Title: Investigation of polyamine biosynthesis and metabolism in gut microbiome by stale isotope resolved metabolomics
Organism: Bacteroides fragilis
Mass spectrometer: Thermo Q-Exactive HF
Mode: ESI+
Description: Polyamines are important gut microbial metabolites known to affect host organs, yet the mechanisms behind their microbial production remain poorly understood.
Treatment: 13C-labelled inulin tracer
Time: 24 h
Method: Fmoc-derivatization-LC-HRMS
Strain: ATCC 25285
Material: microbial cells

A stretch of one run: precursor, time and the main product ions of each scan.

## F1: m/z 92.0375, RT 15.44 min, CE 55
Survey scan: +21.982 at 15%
m/z  rel. int.
52.019  1.000
59.931  0.318
60.916  0.128
65.039  0.275
66.100  0.145
89.002  0.692

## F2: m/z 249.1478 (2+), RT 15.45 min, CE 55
m/z  rel. int.
67.055  0.496
81.071  0.515
95.086  0.521
109.102  0.250
161.293  0.176
175.040  0.166
202.212  0.255
202.223  1.000
304.858  0.275
304.880  0.620

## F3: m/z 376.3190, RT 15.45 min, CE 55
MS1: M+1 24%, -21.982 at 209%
m/z  rel. int.
55.907  0.640
71.098  0.746
105.990  0.710
135.017  0.658
145.027  0.671
178.078  0.906
179.086  1.000
195.140  0.844
225.091  0.915

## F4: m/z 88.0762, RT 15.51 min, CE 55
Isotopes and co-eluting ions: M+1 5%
m/z  rel. int.
70.066  0.041
88.076  1.000

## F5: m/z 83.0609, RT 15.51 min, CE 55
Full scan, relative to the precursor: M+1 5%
m/z  rel. int.
56.050  1.000
57.054  0.028
83.061  0.622

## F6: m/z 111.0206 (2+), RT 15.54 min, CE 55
m/z  rel. int.
68.050  0.268
69.045  0.302
70.066  1.000
83.061  0.155
88.005  0.216
94.066  0.104
97.010  0.102
115.965  0.171
202.350  0.136
202.362  0.180

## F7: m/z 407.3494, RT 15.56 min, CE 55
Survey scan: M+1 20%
m/z  rel. int.
57.082  0.469
71.088  0.520
74.056  0.571
99.006  0.620
166.127  0.529
209.268  1.000
262.714  0.538

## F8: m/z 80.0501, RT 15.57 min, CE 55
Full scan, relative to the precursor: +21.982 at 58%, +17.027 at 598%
m/z  rel. int.
52.019  0.025
53.003  0.022
53.039  0.059
53.998  0.023
54.035  1.000
80.050  0.704

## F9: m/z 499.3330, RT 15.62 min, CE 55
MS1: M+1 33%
m/z  rel. int.
57.071  0.301
179.086  0.050
181.042  0.067
275.083  1.000
276.087  0.063
331.146  0.852
331.168  0.059
332.150  0.069
387.209  0.264
443.272  0.043

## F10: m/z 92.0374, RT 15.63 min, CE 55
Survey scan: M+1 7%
m/z  rel. int.
52.019  1.000
59.931  0.269
65.039  0.376
66.014  0.133
76.042  0.142
76.934  0.178
76.972  0.138
89.003  0.814

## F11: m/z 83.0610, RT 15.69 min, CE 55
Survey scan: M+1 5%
m/z  rel. int.
56.050  1.000
57.054  0.020
83.061  0.573

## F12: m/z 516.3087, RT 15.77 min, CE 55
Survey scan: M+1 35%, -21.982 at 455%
m/z  rel. int.
76.920  0.118
76.933  0.146
76.975  0.127
178.078  0.493
179.086  1.000
203.220  0.329
203.232  0.452
204.082  0.124
234.988  0.132
304.880  0.432

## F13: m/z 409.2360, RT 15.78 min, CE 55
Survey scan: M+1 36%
m/z  rel. int.
116.972  0.743
116.985  0.508
131.000  0.385
140.985  0.352
143.000  0.356
174.990  1.000
178.078  0.394
189.006  0.527
212.022  0.325
344.179  0.291

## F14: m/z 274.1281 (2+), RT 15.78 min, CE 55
m/z  rel. int.
57.071  0.302
81.071  0.188
93.070  0.126
178.078  0.676
179.086  1.000
180.089  0.202
241.016  0.515
250.016  0.154
252.032  0.369
304.871  0.470

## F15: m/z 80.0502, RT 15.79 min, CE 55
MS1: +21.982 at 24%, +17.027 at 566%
m/z  rel. int.
52.019  0.021
53.039  0.050
54.035  1.000
80.050  0.724

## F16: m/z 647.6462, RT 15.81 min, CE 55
m/z  rel. int.
57.071  0.621
69.071  0.966
71.018  0.755
81.071  0.775
95.086  1.000
97.102  0.762
165.070  0.644
178.077  0.885
179.086  0.945
209.993  0.820

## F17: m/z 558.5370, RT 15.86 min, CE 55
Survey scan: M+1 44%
m/z  rel. int.
55.055  1.000
57.071  0.541
60.045  0.787
67.055  0.978
69.071  0.836
70.066  0.689
81.070  0.981
91.055  0.562
95.086  0.931
178.078  0.500

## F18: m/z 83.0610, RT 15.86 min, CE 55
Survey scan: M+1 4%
m/z  rel. int.
56.050  1.000
57.054  0.021
83.061  0.553

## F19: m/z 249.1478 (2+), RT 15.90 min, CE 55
m/z  rel. int.
57.071  0.293
67.055  0.469
68.369  0.289
81.071  0.542
95.086  0.903
133.065  0.349
161.096  1.000
205.143  0.360
205.154  0.347
304.875  0.593

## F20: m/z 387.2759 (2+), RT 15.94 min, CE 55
m/z  rel. int.
57.071  0.612
67.055  0.198
71.086  0.323
81.071  0.314
95.086  0.344
164.985  0.661
166.985  0.432
202.414  1.000
304.863  0.397
304.884  0.249

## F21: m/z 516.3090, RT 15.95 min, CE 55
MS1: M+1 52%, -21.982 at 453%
m/z  rel. int.
67.055  0.039
69.071  0.045
71.086  0.041
132.139  0.042
178.078  0.549
179.086  1.000
180.089  0.075
207.085  0.076
207.094  0.042
304.876  0.043

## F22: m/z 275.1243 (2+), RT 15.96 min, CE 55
m/z  rel. int.
56.050  0.434
57.071  0.445
81.071  0.480
178.078  0.585
179.087  0.646
241.016  1.000
243.012  0.554
244.255  0.645
252.032  0.691
254.026  0.501

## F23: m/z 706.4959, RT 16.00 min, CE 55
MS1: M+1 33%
m/z  rel. int.
57.071  0.228
178.078  0.106
179.086  0.110
251.047  0.138
327.078  1.000
328.082  0.069
383.141  0.446
384.144  0.056
439.204  0.322
495.267  0.090

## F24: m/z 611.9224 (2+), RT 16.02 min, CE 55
m/z  rel. int.
91.058  0.035
156.032  0.047
172.027  0.037
178.078  0.586
179.086  1.000
180.089  0.129
184.027  0.032
203.965  0.044
285.010  0.030
304.872  0.028

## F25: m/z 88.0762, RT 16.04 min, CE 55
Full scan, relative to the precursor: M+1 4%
m/z  rel. int.
70.066  0.064
88.076  1.000

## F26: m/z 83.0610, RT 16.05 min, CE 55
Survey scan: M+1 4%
m/z  rel. int.
56.050  1.000
57.054  0.025
83.061  0.544

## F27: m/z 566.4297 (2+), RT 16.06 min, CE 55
m/z  rel. int.
81.071  0.133
95.086  0.156
164.984  0.063
166.985  0.082
281.295  0.132
282.279  1.000
283.283  0.209
309.327  0.115
310.311  0.929
311.314  0.225

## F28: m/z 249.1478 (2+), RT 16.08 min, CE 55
m/z  rel. int.
57.071  0.224
67.055  0.754
69.071  0.202
81.071  0.924
95.086  1.000
109.102  0.301
116.972  0.195
166.985  0.233
205.138  0.309
304.864  0.213

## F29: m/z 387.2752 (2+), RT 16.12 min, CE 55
m/z  rel. int.
57.071  1.000
71.086  0.595
81.071  0.519
95.086  0.443
164.985  0.885
166.985  0.708
174.990  0.422
202.418  0.797
208.996  0.382
304.872  0.502

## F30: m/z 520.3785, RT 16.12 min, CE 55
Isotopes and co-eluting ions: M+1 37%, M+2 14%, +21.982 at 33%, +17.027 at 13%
m/z  rel. int.
55.055  0.032
69.071  0.039
70.066  0.032
81.071  0.049
95.086  0.034
178.078  0.522
179.086  1.000
180.089  0.086
280.301  0.060
304.869  0.045

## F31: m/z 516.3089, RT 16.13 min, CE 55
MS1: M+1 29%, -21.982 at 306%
m/z  rel. int.
67.055  0.042
178.078  0.583
179.086  1.000
180.089  0.087
202.190  0.206
286.266  0.028
304.861  0.068
304.882  0.080
332.234  0.031
481.525  0.031

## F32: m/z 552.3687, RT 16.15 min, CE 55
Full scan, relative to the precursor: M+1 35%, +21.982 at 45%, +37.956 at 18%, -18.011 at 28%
m/z  rel. int.
57.071  0.097
60.045  0.040
81.071  0.045
86.061  0.081
104.071  0.045
178.078  0.458
179.086  1.000
180.089  0.066
327.078  0.222
328.082  0.121

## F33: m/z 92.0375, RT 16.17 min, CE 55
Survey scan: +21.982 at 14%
m/z  rel. int.
52.019  1.000
59.931  0.329
65.039  0.264
79.013  0.131
89.003  0.915

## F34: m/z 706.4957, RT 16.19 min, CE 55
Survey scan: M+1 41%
m/z  rel. int.
57.071  0.262
179.086  0.043
251.047  0.150
327.078  1.000
328.081  0.077
340.357  0.049
383.141  0.543
384.144  0.066
439.204  0.336
495.267  0.079

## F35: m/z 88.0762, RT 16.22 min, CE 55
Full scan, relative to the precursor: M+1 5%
m/z  rel. int.
68.041  0.006
70.066  0.040
88.076  1.000

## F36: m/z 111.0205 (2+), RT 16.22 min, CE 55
m/z  rel. int.
58.128  0.121
68.050  0.312
69.045  0.410
70.066  1.000
71.061  0.172
83.061  0.193
88.005  0.169
94.065  0.142
114.751  0.117
115.965  0.135

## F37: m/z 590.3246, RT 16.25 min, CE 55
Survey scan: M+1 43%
m/z  rel. int.
150.887  0.331
178.078  0.738
179.086  1.000
490.322  0.303
573.040  0.314

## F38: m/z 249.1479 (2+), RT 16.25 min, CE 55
m/z  rel. int.
57.071  0.242
60.828  0.162
65.623  0.175
65.642  0.204
67.055  0.616
69.071  0.291
81.071  0.494
95.086  0.827
109.102  0.254
304.866  1.000

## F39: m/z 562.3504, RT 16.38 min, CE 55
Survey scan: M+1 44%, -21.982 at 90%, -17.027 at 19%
m/z  rel. int.
55.055  0.479
67.055  0.632
69.071  0.627
81.070  0.605
95.086  0.788
127.076  0.450
178.078  0.388
179.086  1.000
340.282  0.809
471.201  0.378

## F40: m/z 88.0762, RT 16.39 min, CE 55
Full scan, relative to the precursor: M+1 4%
m/z  rel. int.
65.912  0.006
65.990  0.006
70.066  0.036
88.076  1.000

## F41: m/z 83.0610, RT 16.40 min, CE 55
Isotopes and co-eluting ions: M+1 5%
m/z  rel. int.
56.050  1.000
83.061  0.663

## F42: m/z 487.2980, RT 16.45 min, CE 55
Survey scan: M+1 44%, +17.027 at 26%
m/z  rel. int.
57.071  0.401
83.995  0.057
95.086  0.072
183.081  0.114
263.047  1.000
263.084  0.126
319.110  0.126
319.147  0.065
469.512  0.066
478.885  0.059

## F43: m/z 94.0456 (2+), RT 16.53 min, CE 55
m/z  rel. int.
53.039  0.291
54.035  0.485
66.035  0.175
67.055  0.592
68.050  1.000
71.030  0.627
77.343  0.190
91.055  0.196
96.045  0.336
121.967  0.231

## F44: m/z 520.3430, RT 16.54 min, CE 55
m/z  rel. int.
55.055  0.027
67.055  0.028
69.071  0.031
81.071  0.037
83.086  0.021
95.086  0.036
178.078  0.541
179.086  1.000
180.089  0.053
280.300  0.025

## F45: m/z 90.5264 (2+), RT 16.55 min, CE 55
m/z  rel. int.
57.936  0.102
88.005  0.288
97.010  0.236
99.513  0.093
113.964  0.225
115.964  1.000
116.972  0.301
117.960  0.214
118.968  0.078
133.975  0.249

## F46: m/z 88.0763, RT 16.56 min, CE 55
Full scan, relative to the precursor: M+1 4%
m/z  rel. int.
57.013  0.006
70.066  0.050
88.076  1.000

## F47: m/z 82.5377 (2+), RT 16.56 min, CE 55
m/z  rel. int.
55.055  0.027
56.050  1.000
71.030  0.033
100.025  0.021

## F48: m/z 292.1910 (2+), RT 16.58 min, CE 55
m/z  rel. int.
60.806  0.048
77.009  0.060
114.040  0.088
132.051  0.113
178.078  0.716
179.086  1.000
180.089  0.058
356.301  0.072
480.733  0.044
552.978  0.045

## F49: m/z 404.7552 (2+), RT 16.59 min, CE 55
m/z  rel. int.
57.071  0.527
129.018  0.166
147.117  1.000
202.921  0.222
289.069  0.545
295.095  0.234
304.878  0.169
347.090  0.230
365.101  0.528
477.226  0.228

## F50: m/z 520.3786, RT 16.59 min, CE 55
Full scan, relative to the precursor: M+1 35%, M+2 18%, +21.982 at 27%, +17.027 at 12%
m/z  rel. int.
55.055  0.025
67.055  0.036
69.071  0.030
81.071  0.034
95.086  0.028
178.078  0.522
179.086  1.000
180.089  0.063
280.301  0.027
304.873  0.048

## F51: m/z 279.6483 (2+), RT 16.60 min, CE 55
m/z  rel. int.
56.966  0.148
57.071  0.054
67.055  0.081
81.071  0.084
95.086  0.075
149.024  0.480
178.078  0.748
179.086  1.000
180.089  0.103
324.221  0.212

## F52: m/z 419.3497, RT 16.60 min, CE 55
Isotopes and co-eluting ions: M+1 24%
m/z  rel. int.
51.024  0.406
63.071  0.396
63.086  0.479
119.020  0.535
155.147  0.437
178.078  0.579
179.086  1.000
299.932  0.404
320.842  0.469
392.288  0.621

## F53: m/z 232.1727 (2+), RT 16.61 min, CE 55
m/z  rel. int.
57.071  0.385
82.066  0.355
84.960  0.404
103.025  0.517
121.035  0.289
133.035  1.000
156.051  0.598
174.129  0.342
179.086  0.319
209.268  0.364

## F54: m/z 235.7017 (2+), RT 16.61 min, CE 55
m/z  rel. int.
55.055  1.000
56.660  0.454
56.966  0.437
57.071  0.501
69.071  0.950
95.086  0.814
107.086  0.449
110.072  0.482
119.002  0.467
304.875  0.443

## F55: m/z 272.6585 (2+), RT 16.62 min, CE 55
m/z  rel. int.
56.966  0.191
84.960  0.361
178.078  0.940
179.086  1.000
180.089  0.150
192.912  0.226
202.628  0.112
208.457  0.160
210.922  0.187
304.869  0.118

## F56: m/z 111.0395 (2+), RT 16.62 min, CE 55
m/z  rel. int.
68.050  0.282
70.066  1.000
86.993  0.467
88.005  0.341
96.531  0.291
100.025  0.251
105.004  0.531
105.537  0.271
106.004  0.277
115.964  0.302

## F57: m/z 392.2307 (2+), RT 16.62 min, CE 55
m/z  rel. int.
57.071  0.437
102.926  0.107
105.070  0.101
147.117  0.795
149.024  0.765
248.984  0.128
287.036  0.442
305.047  1.000
311.073  0.127
475.193  0.118

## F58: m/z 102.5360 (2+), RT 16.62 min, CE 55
m/z  rel. int.
56.966  0.792
59.061  0.570
60.959  0.425
62.411  0.372
74.097  0.958
100.025  0.503
100.050  0.838
177.568  0.413
204.550  0.748
204.561  1.000

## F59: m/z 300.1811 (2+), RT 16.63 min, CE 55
m/z  rel. int.
56.966  0.156
57.071  0.047
81.071  0.040
95.086  0.040
178.078  0.583
179.086  1.000
180.089  0.127
281.303  0.036
306.210  0.040
324.221  0.200

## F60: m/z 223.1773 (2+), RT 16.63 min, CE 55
m/z  rel. int.
56.966  0.468
134.999  0.427
162.994  0.768
190.989  1.000
194.945  0.232
211.670  0.329
218.984  0.545
220.675  0.280
225.043  0.750
304.871  0.585

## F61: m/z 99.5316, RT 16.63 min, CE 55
m/z  rel. int.
57.936  0.103
58.030  1.000
69.034  0.564
82.066  0.205

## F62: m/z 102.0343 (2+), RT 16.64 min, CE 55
m/z  rel. int.
56.966  0.486
59.061  1.000
67.511  0.237
68.500  0.245
68.572  0.240
76.141  0.212
77.302  0.223
85.513  0.225
128.144  0.222
157.471  0.212

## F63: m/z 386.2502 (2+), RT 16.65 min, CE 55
m/z  rel. int.
56.966  1.000
57.071  0.342
84.960  0.844
98.976  0.385
176.939  0.523
179.086  0.358
202.319  0.765
204.934  0.363
269.179  0.563
287.190  0.369

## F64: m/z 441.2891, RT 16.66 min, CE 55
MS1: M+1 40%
m/z  rel. int.
56.966  0.173
84.960  0.669
98.976  0.614
102.971  0.191
116.986  0.889
134.997  1.000
140.002  0.168
153.008  0.134
158.013  0.244
179.086  0.120

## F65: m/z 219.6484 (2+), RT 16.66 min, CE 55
m/z  rel. int.
56.966  1.000
84.960  0.618
88.953  0.383
149.012  0.790
174.025  0.544
178.078  0.502
179.086  0.893
180.932  0.840
192.034  0.760
203.143  0.726

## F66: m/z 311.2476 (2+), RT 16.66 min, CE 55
m/z  rel. int.
55.055  0.120
56.966  0.553
57.071  0.171
69.071  0.118
149.012  0.125
178.078  0.439
179.086  1.000
180.090  0.223
204.623  0.140
346.272  0.173

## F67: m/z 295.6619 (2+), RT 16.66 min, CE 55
m/z  rel. int.
56.966  0.700
57.071  0.157
84.960  0.223
130.018  0.239
148.028  0.166
178.078  0.446
179.086  1.000
180.089  0.160
313.205  0.285
331.215  0.204

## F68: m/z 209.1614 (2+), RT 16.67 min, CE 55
m/z  rel. int.
56.966  0.635
69.071  0.243
117.960  1.000
118.968  0.315
135.970  0.305
158.066  0.381
179.086  0.320
181.065  0.631
197.653  0.240
206.659  0.234

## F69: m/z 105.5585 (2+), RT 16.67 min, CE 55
m/z  rel. int.
56.966  0.254
64.928  1.000
82.477  0.142
84.960  0.349
90.531  0.642
91.482  0.219
95.050  0.151
99.537  0.334
102.039  0.181
123.965  0.280

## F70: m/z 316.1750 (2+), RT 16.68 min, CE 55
m/z  rel. int.
56.966  0.181
57.071  0.082
84.960  0.080
130.018  0.350
148.028  0.238
171.044  0.070
174.008  0.101
178.078  0.400
179.086  1.000
180.089  0.137

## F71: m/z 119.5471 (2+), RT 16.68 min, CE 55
m/z  rel. int.
56.966  0.146
60.077  0.175
65.211  0.096
73.621  0.102
84.960  0.095
91.055  1.000
92.058  0.144
93.045  0.112
103.055  0.124
208.292  0.148

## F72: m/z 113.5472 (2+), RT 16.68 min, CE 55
m/z  rel. int.
56.966  0.238
70.066  0.135
71.941  0.290
71.953  0.388
72.082  0.245
72.938  1.000
79.055  0.149
90.948  0.415
96.081  0.206
131.975  0.099

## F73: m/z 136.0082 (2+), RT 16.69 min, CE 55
m/z  rel. int.
68.050  0.497
68.321  0.201
91.055  0.483
95.050  0.236
95.061  0.920
96.069  0.539
108.056  0.204
109.077  1.000
205.655  0.419
205.665  0.264

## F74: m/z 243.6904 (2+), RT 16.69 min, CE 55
m/z  rel. int.
56.966  0.595
84.960  1.000
88.953  0.373
102.971  0.203
202.664  0.526
211.669  0.942
212.171  0.229
220.674  0.779
221.176  0.203
232.183  0.355

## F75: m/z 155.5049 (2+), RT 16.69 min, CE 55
m/z  rel. int.
56.966  0.202
72.082  0.182
72.938  1.000
90.948  0.454
98.072  0.199
112.087  0.094
113.964  0.811
114.103  0.357
131.975  0.269
131.997  0.139

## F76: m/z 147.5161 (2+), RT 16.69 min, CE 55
m/z  rel. int.
58.850  0.043
60.999  0.042
61.084  0.045
64.928  0.461
66.007  0.041
88.953  0.409
105.954  0.121
106.964  0.087
123.965  1.000
155.927  0.042

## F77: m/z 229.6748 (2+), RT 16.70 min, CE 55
m/z  rel. int.
56.966  0.861
84.960  0.850
116.986  0.266
176.939  0.261
188.648  0.604
190.954  0.270
197.654  0.955
206.659  1.000
209.161  0.397
218.167  0.573

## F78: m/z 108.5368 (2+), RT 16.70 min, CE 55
m/z  rel. int.
56.966  0.485
67.055  1.000
67.936  0.525
68.050  0.716
80.659  0.511
93.058  0.956
96.799  0.449
105.004  0.475
113.866  0.479
205.749  0.604

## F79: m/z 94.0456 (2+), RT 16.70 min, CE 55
m/z  rel. int.
53.833  0.190
71.030  1.000
80.035  0.443
80.785  0.186
82.538  0.197
84.493  0.188
88.378  0.173
124.506  0.198
130.959  0.189
132.956  0.171

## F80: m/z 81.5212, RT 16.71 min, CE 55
m/z  rel. int.
56.966  1.000
71.030  0.049
79.019  0.069

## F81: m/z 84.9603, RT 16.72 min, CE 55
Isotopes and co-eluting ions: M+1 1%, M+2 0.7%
m/z  rel. int.
56.966  0.865
71.953  0.176
84.960  1.000

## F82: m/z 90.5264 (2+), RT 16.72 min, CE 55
m/z  rel. int.
56.966  1.000
61.109  0.749
63.475  0.709
68.590  0.725
68.694  0.760
71.537  0.910
77.628  0.725
115.965  0.794
129.121  0.711
152.288  0.768

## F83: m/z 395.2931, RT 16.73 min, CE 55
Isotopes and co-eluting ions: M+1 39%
m/z  rel. int.
56.966  0.300
84.960  0.149
98.976  0.558
116.986  0.944
134.997  1.000
140.002  0.143
153.007  0.102
158.013  0.169
178.078  0.074
313.206  0.067

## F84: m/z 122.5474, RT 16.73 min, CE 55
m/z  rel. int.
56.966  0.227
61.042  0.138
61.075  0.124
66.027  0.152
73.998  0.133
80.932  0.632
82.015  0.283
100.025  1.000
118.035  0.625

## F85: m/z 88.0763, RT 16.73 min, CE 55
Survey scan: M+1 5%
m/z  rel. int.
60.958  0.025
70.066  0.028
88.076  1.000

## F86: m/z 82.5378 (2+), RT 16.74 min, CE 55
m/z  rel. int.
56.050  0.230
56.966  1.000
58.505  0.062
60.958  0.052
67.511  0.193
71.030  0.148
76.516  0.072
80.035  0.044
88.024  0.044
100.025  0.037

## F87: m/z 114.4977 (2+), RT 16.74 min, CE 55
m/z  rel. int.
56.966  0.141
69.071  0.092
72.082  0.129
72.938  1.000
79.055  0.128
83.036  0.073
84.407  0.072
90.948  0.485
109.130  0.069
207.123  0.084

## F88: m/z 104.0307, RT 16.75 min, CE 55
m/z  rel. int.
56.966  0.028
60.959  0.031
61.006  0.039
62.930  1.000
63.929  0.055
65.887  0.024
76.978  0.023
102.039  0.037

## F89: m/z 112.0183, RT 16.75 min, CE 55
m/z  rel. int.
70.066  1.000
102.023  0.358
106.004  0.408
107.001  0.611

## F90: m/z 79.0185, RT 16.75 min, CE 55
m/z  rel. int.
53.077  0.106
56.039  0.094
56.966  1.000
65.723  0.120
76.516  0.437
79.022  0.101

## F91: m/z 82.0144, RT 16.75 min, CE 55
m/z  rel. int.
56.966  1.000
71.030  0.026
79.018  0.040

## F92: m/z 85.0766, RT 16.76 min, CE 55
m/z  rel. int.
56.966  1.000
71.953  0.261
85.077  0.026

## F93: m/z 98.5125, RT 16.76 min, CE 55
m/z  rel. int.
56.966  1.000
57.936  0.036

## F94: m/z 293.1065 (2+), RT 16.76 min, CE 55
m/z  rel. int.
56.966  0.075
178.078  0.853
179.086  1.000
180.089  0.118
183.044  0.127
202.172  0.063
203.070  0.351
221.081  0.114
226.086  0.056
229.050  0.075

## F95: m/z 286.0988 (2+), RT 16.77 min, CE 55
m/z  rel. int.
56.966  0.131
84.960  0.167
171.044  0.094
178.078  0.702
179.086  1.000
180.089  0.098
189.055  0.413
202.233  0.072
207.065  0.133
284.190  0.081

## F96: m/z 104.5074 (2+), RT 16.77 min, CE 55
m/z  rel. int.
62.930  1.000
63.929  0.103
77.245  0.044
81.526  0.049
84.960  0.058
90.531  0.179
91.482  0.050
99.537  0.130
121.966  0.196
204.229  0.146

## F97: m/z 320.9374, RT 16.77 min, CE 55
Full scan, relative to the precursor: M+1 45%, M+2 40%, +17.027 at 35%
m/z  rel. int.
55.055  0.039
56.966  0.279
67.055  0.042
69.071  0.043
81.071  0.093
84.960  0.181
95.086  0.048
178.078  0.640
179.086  1.000
180.089  0.125

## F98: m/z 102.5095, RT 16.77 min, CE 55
m/z  rel. int.
55.954  0.357
56.966  0.547
86.051  0.349
97.008  1.000

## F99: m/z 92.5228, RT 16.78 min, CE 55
m/z  rel. int.
52.019  0.714
53.052  0.110
59.931  0.134
64.955  0.137
81.924  0.127
91.002  1.000

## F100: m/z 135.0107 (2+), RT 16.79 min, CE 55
m/z  rel. int.
67.925  0.222
83.930  0.082
84.928  1.000
84.960  0.118
102.938  0.344
111.938  0.105
125.954  0.679
143.964  0.141
152.965  0.235
170.964  0.077
